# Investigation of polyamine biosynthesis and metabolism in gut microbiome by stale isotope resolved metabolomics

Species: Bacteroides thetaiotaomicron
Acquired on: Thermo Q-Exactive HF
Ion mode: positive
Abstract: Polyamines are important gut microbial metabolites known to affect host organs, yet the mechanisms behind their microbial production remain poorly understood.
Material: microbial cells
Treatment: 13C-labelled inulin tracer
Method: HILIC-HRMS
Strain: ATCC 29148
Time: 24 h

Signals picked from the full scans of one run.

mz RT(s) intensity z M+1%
166.2360 310 2.2e5 - -
132.0963 311 2.6e5 - -
304.8703 313 3.6e5 - -
166.0944 313 9.0e5 - -
298.1860 313 3.4e5 - -
74.0607 314 2.5e6 - -
114.0916 314 1.2e6 - -
184.1181 314 5.9e5 - -
278.1349 315 2.1e5 - -
186.0875 316 2.3e6 - -
104.0710 316 1.4e6 1 8
332.1701 316 7.2e5 - -
411.3945 316 6.8e5 1 30
113.0349 316 2.0e5 - -
166.2345 316 3.9e5 - -
505.4271 316 3.2e5 - -
165.9390 317 3.6e5 - -
404.2182 317 2.9e5 - -
132.0149 318 3.3e5 - -
120.0055 318 1.9e5 - -
118.0866 319 2.7e6 - -
121.0844 319 2.5e6 1 6
239.1139 319 1.6e6 1 12
351.1663 319 9.2e5 1 22
331.1653 319 8.9e5 - -
91.0550 319 2.5e5 - -
374.6887 319 2.3e5 - -
187.0908 319 2.2e5 - -
103.0547 319 1.8e6 - -
149.0599 319 6.6e5 - -
169.0609 319 6.2e5 - -
168.0904 319 5.3e5 1 20
165.4688 319 4.1e5 - -
166.7072 319 3.6e5 - -
243.0976 319 2.7e5 - -
317.1820 319 2.4e5 - -
164.0707 319 2.0e5 - -
423.1873 320 2.1e5 - -
166.0972 320 6.7e5 - -
132.1882 320 3.2e5 - -
165.8481 320 3.0e5 - -
166.2359 320 2.4e5 - -
166.0946 321 1.3e6 - -
114.0917 321 1.2e6 - -
131.0493 321 7.8e5 - -
77.0396 321 2.1e5 - -
504.4242 322 1.7e6 - -
501.4052 322 2.4e5 - -
304.8735 323 3.3e5 - -
167.0835 324 7.9e5 - -
118.0654 324 5.3e5 - -
126.0664 324 5.1e5 - -
107.0495 324 5.0e5 - -
150.1126 324 3.4e5 - -
104.0580 324 1.9e5 - -
165.9630 324 9.5e5 - -
297.1307 324 3.6e5 - -
137.0390 324 2.6e5 - -
166.2077 325 1.4e6 1 12
245.1133 325 5.5e5 - -
132.1882 325 4.1e5 - -
382.1607 325 4.0e5 1 38
132.1073 325 3.2e5 - -
137.1371 325 3.0e5 - -
251.1139 325 2.8e5 - -
136.9537 325 2.2e5 - -
304.1309 327 2.6e5 - -
166.0754 328 4.9e5 - -
485.2354 328 5.6e5 - -
240.1092 328 4.7e5 - -
142.0626 328 2.5e5 - -
138.0430 329 1.0e6 - -
159.0278 329 9.7e5 - -
182.1038 329 5.8e5 - -
323.1458 329 4.5e5 - -
250.1047 329 3.7e5 - -
314.3418 329 3.1e5 - -
160.0969 329 2.5e5 - -
200.0918 329 2.4e5 - -
106.0867 329 2.3e5 - -
353.1565 329 2.0e5 - -
474.3803 330 8.7e5 - -
273.0843 330 8.6e5 - -
295.0663 330 7.7e5 - -
206.1753 330 6.8e5 1 16
257.1244 330 4.2e5 - -
89.0603 330 2.9e5 - -
575.2806 330 2.3e5 2 85
186.0764 330 1.9e5 - -
210.0986 330 7.3e5 - -
132.1075 330 4.1e5 - -
313.1254 330 2.9e5 - -
372.1878 331 9.6e5 1 22
91.0550 331 2.1e5 - -
137.0540 333 2.2e5 - -
526.2620 333 5.3e5 1 35
380.1677 333 5.3e5 - -
327.1661 333 3.8e5 - -
455.2135 333 2.8e5 - -
304.8685 333 2.4e5 - -
139.0503 334 1.2e6 1 11
254.1249 334 3.3e5 - -
475.3846 334 3.0e5 - -
302.3054 334 2.6e5 - -
155.0105 334 2.5e5 - -
114.0665 334 2.7e6 - -
287.3139 334 3.1e5 - -
266.1113 334 2.5e5 - -
132.1885 335 5.5e5 - -
137.1371 335 4.3e5 - -
132.0172 335 2.4e5 - -
184.0718 336 6.1e5 - -
157.0609 336 5.9e5 - -
262.1287 336 3.8e5 - -
281.1426 336 3.8e5 - -
568.2726 336 2.7e5 - -
570.2883 336 2.3e5 - -
231.1171 336 6.3e5 - -
332.1819 336 2.9e5 - -
289.1507 337 3.9e5 - -
227.1391 337 2.4e5 - -
115.0818 337 2.0e5 - -
545.2741 338 3.4e5 2 54
300.1668 338 2.5e5 - -
177.0950 338 6.1e5 - -
486.2308 338 2.8e5 - -
323.1329 338 2.0e5 - -
128.0708 339 2.8e5 - -
178.0534 340 4.0e5 - -
239.1027 340 3.0e5 - -
274.1398 341 1.8e6 1 13
175.0715 341 9.1e5 - -
70.0659 341 4.7e5 - -
243.1453 341 3.7e5 - -
116.0840 341 3.1e5 - -
182.0926 341 3.0e5 - -
148.0969 341 2.6e6 1 7
102.1282 341 2.1e6 - -
452.4211 341 1.8e6 1 29
286.3105 341 1.5e6 - -
284.1354 341 1.3e6 1 15
97.0765 341 4.9e5 - -
544.7722 341 4.7e5 - -
331.1612 341 3.5e5 - -
242.1137 341 2.9e5 - -
158.0449 341 2.8e5 - -
178.0903 341 2.4e5 - -
229.1661 342 8.0e5 - -
274.2740 342 3.8e5 - -
458.3087 342 3.3e5 1 23
402.1985 342 2.8e5 - -
116.0906 342 2.0e6 - -
511.2514 345 5.7e5 1 33
283.1150 345 4.5e5 - -
270.1450 345 4.2e5 - -
355.1725 345 3.4e5 - -
152.0707 345 2.9e5 - -
357.1769 345 2.6e5 - -
127.0505 345 2.2e5 - -
132.1881 346 1.3e6 - -
132.0146 346 1.2e6 - -
146.0270 346 2.5e5 - -
146.0814 346 2.5e5 - -
104.0710 348 1.4e6 - -
277.1395 348 6.5e5 - -
367.1502 348 5.2e5 - -
217.0973 348 5.1e5 - -
131.9982 349 2.9e5 - -
398.3743 349 3.3e5 - -
148.0798 350 4.1e5 - -
361.2084 350 2.0e5 - -
61.0404 351 9.8e5 - -
471.4426 351 4.6e5 - -
104.0711 353 1.6e6 - -
139.0980 353 3.8e5 - -
389.2032 353 2.5e5 - -
133.0994 353 1.9e6 - -
177.0871 353 1.8e6 - -
359.2653 353 8.4e5 1 21
186.0875 353 7.0e5 - -
111.0444 353 6.6e5 - -
317.1820 353 5.5e5 - -
156.0769 353 5.3e5 - -
281.1133 353 4.3e5 - -
253.0933 353 2.8e5 - -
306.1661 353 2.2e5 - -
319.1613 353 2.0e5 - -
263.1967 354 4.9e5 - -
343.1898 354 2.2e5 - -
131.6639 355 8.2e5 - -
132.5422 355 7.6e5 - -
348.1766 355 5.9e5 - -
295.1291 355 3.5e5 - -
173.1287 355 2.8e5 - -
255.1341 355 2.6e5 - -
347.1925 355 1.9e5 - -
132.1145 356 4.1e5 - -
278.1712 356 3.1e5 - -
259.2828 356 2.0e5 - -
134.1063 357 1.8e6 1 10
